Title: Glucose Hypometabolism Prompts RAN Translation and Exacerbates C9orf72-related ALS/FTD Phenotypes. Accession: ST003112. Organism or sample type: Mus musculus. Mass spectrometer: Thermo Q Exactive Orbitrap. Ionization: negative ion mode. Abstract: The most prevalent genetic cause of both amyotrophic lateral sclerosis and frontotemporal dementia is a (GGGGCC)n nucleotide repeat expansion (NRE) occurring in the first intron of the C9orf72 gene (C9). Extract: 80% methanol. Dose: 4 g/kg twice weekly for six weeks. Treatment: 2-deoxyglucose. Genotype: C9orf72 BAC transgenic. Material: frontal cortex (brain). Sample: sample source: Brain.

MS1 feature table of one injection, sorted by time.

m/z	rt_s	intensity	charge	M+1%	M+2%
244.023	647	2.2e5	-	-	-
307.114	647	2.0e5	-	-	-
72.009	647	1.9e5	-	-	-
125.900	647	1.6e5	-	-	-
83.014	647	1.6e5	-	-	-
228.981	647	1.4e5	-	-	-
228.984	647	1.4e5	-	-	-
212.062	647	1.3e5	-	-	-
138.860	647	1.1e5	-	-	-
142.009	647	1.1e5	-	-	-
250.093	647	1.0e5	-	-	-
293.997	647	9.5e4	-	-	-
246.020	647	8.7e4	-	-	-
313.880	647	8.5e4	-	-	-
183.035	647	8.1e4	-	-	-
297.073	647	7.9e4	-	-	-
300.039	647	7.7e4	-	-	-
365.001	647	7.0e4	-	-	-
346.991	647	7.0e4	-	-	-
201.025	647	6.8e4	-	-	-
229.086	647	6.4e4	-	-	-
203.011	647	6.3e4	-	-	-
176.826	647	6.3e4	-	-	-
105.032	647	5.4e4	-	-	-
329.015	647	5.2e4	-	-	-
159.030	647	5.1e4	-	-	-
226.529	647	4.9e4	-	-	-
110.899	647	4.5e4	-	-	-
533.135	647	4.3e4	-	-	-
199.805	647	4.3e4	-	-	-
180.991	647	4.3e4	-	-	-
127.076	647	3.6e4	-	-	-
227.468	647	3.4e4	-	-	-
344.075	647	3.3e4	-	-	-
114.056	648	4.1e5	-	-	-
134.895	648	3.9e5	-	-	-
132.954	648	3.8e5	-	-	-
169.834	648	3.6e5	-	-	-
167.836	648	3.0e5	-	-	-
123.045	648	2.6e5	-	-	-
275.092	648	2.2e5	-	-	-
171.831	648	1.7e5	-	-	-
96.987	648	1.6e5	-	-	-
174.828	648	1.4e5	-	-	-
136.891	648	1.4e5	-	-	-
214.996	648	1.3e5	-	-	-
451.122	648	1.2e5	-	-	-
152.996	648	1.1e5	-	-	-
310.881	648	8.3e4	-	-	-
320.072	648	8.2e4	-	-	-
237.124	648	8.0e4	-	-	-
304.048	648	7.5e4	-	-	-
125.001	648	7.1e4	-	-	-
108.902	648	6.8e4	-	-	-
176.056	648	6.8e4	-	-	-
389.985	648	5.9e4	-	-	-
316.878	648	5.2e4	-	-	-
291.065	648	4.2e4	-	-	-
154.993	648	3.5e4	-	-	-
94.990	650	3.6e5	-	-	-
71.014	650	3.0e5	-	-	-
294.993	650	2.8e5	-	-	-
92.928	650	2.5e5	-	-	-
259.093	650	2.4e5	-	-	-
163.025	650	2.1e5	-	-	-
390.981	650	1.9e5	-	-	-
372.970	650	1.5e5	-	-	-
313.004	650	1.3e5	-	-	-
246.057	650	1.3e5	-	-	-
208.002	650	9.1e4	-	-	-
561.111	650	8.9e4	-	-	-
243.027	650	8.4e4	-	-	-
237.061	650	7.5e4	-	-	-
228.902	650	7.5e4	-	-	-
289.104	650	7.4e4	-	-	-
168.914	650	6.9e4	-	-	-
172.025	650	6.5e4	-	-	-
223.997	650	5.9e4	-	-	-
204.051	650	5.9e4	-	-	-
216.993	650	5.6e4	-	-	-
131.957	650	5.6e4	-	-	-
203.056	650	4.4e4	-	-	-
194.955	650	4.1e4	-	-	-
170.911	650	4.0e4	-	-	-
173.828	650	3.8e4	-	-	-
211.034	650	3.5e4	-	-	-
227.008	651	3.8e5	-	-	-
131.035	651	2.6e5	-	-	-
94.925	651	1.9e5	-	-	-
245.007	651	1.7e5	-	-	-
210.033	651	1.1e5	-	-	-
192.958	651	1.0e5	-	-	-
133.014	651	8.5e4	-	-	-
189.981	651	6.9e4	-	-	-
273.109	651	6.9e4	-	-	-
226.974	651	6.7e4	-	-	-
247.004	651	6.2e4	-	-	-
210.991	651	6.1e4	-	-	-
153.019	651	5.7e4	-	-	-
183.006	651	4.6e4	-	-	-
216.087	651	4.4e4	-	-	-
208.996	651	4.3e4	-	-	-
234.034	651	4.0e4	-	-	-
226.987	652	3.4e5	-	-	-
471.070	652	1.9e5	-	-	-
586.178	652	1.4e5	-	-	-
502.010	652	1.3e5	-	-	-
406.010	652	1.1e5	-	-	-
378.104	652	9.3e4	-	-	-
88.988	652	7.0e4	-	-	-
168.030	652	5.2e4	-	-	-
135.895	652	4.3e4	-	-	-
520.071	653	9.6e4	-	-	-
360.087	653	9.2e4	-	-	-
688.171	653	7.7e4	-	-	-
753.085	653	7.4e4	-	-	-
384.060	653	7.3e4	-	-	-
87.020	653	6.3e4	-	-	-
139.007	653	6.0e4	-	-	-
202.072	653	5.0e4	-	-	-
172.001	653	4.8e4	-	-	-
131.023	653	4.8e4	-	-	-
256.009	653	4.8e4	-	-	-
346.125	653	4.6e4	-	-	-
127.999	653	4.1e4	-	-	-
401.130	653	3.9e4	-	-	-
99.970	653	3.5e4	-	-	-
556.093	654	2.1e5	1	22	-
105.019	654	1.9e5	-	-	-
207.014	654	1.1e5	-	-	-
715.100	654	9.9e4	-	-	-
275.088	654	8.5e4	-	-	-
195.810	654	7.3e4	-	-	-
78.958	654	6.4e4	-	-	-
250.145	654	5.8e4	-	-	-
537.099	654	5.0e4	-	-	-
372.051	654	4.2e4	-	-	-
216.099	654	4.1e4	-	-	-
155.035	654	3.8e4	-	-	-
132.946	654	3.3e4	-	-	-
382.032	655	4.3e5	1	11	29
404.014	655	3.4e5	1	10	16
305.045	655	2.9e5	-	-	-
116.972	655	1.7e5	-	-	-
204.033	655	1.3e5	-	-	-
565.098	655	1.3e5	-	-	-
401.101	655	1.0e5	-	-	-
77.016	655	1.0e5	-	-	-
78.957	655	5.5e4	-	-	-
450.029	655	5.5e4	-	-	-
444.033	655	5.1e4	-	-	-
402.060	655	4.3e4	-	-	-
112.015	655	4.1e4	-	-	-
135.050	655	4.0e4	-	-	-
112.999	657	3.4e5	-	-	-
381.031	657	3.1e5	-	-	-
876.184	657	2.3e5	1	37	-
86.516	657	1.3e5	-	-	-
228.064	657	1.1e5	-	-	-
122.985	657	9.2e4	-	-	-
542.114	657	7.6e4	-	-	-
118.969	657	5.9e4	-	-	-
77.015	657	4.7e4	-	-	-
748.164	657	4.6e4	-	-	-
567.095	657	4.2e4	-	-	-
99.045	657	3.6e4	-	-	-
176.035	657	3.2e4	-	-	-
78.959	658	9.7e4	-	-	-
587.080	658	6.3e4	-	-	-
150.002	658	5.8e4	-	-	-
321.046	658	4.6e4	-	-	-
150.019	658	3.7e4	-	-	-
241.012	658	3.2e4	-	-	-
401.057	659	3.0e5	-	-	-
286.060	659	2.6e5	-	-	-
249.055	659	1.5e5	-	-	-
418.088	659	1.0e5	-	-	-
379.015	659	8.4e4	-	-	-
712.187	659	7.1e4	-	-	-
425.146	659	6.9e4	-	-	-
199.170	659	5.1e4	-	-	-
399.041	659	5.0e4	-	-	-
116.983	659	4.5e4	-	-	-
158.126	659	4.5e4	-	-	-
215.993	659	4.1e4	-	-	-
462.092	659	3.9e4	-	-	-
252.935	660	2.9e5	-	-	-
271.960	660	1.9e5	-	-	-
80.917	660	1.5e5	-	-	-
428.058	660	1.3e5	-	-	-
341.109	660	8.9e4	-	-	-
264.054	660	6.3e4	-	-	-
387.077	660	5.3e4	-	-	-
268.930	660	5.1e4	-	-	-
486.056	660	4.9e4	-	-	-
171.020	660	3.8e4	-	-	-
119.025	660	3.4e4	-	-	-
290.954	660	3.2e4	-	-	-
78.919	661	1.6e5	-	-	-
230.114	661	1.3e5	-	-	-
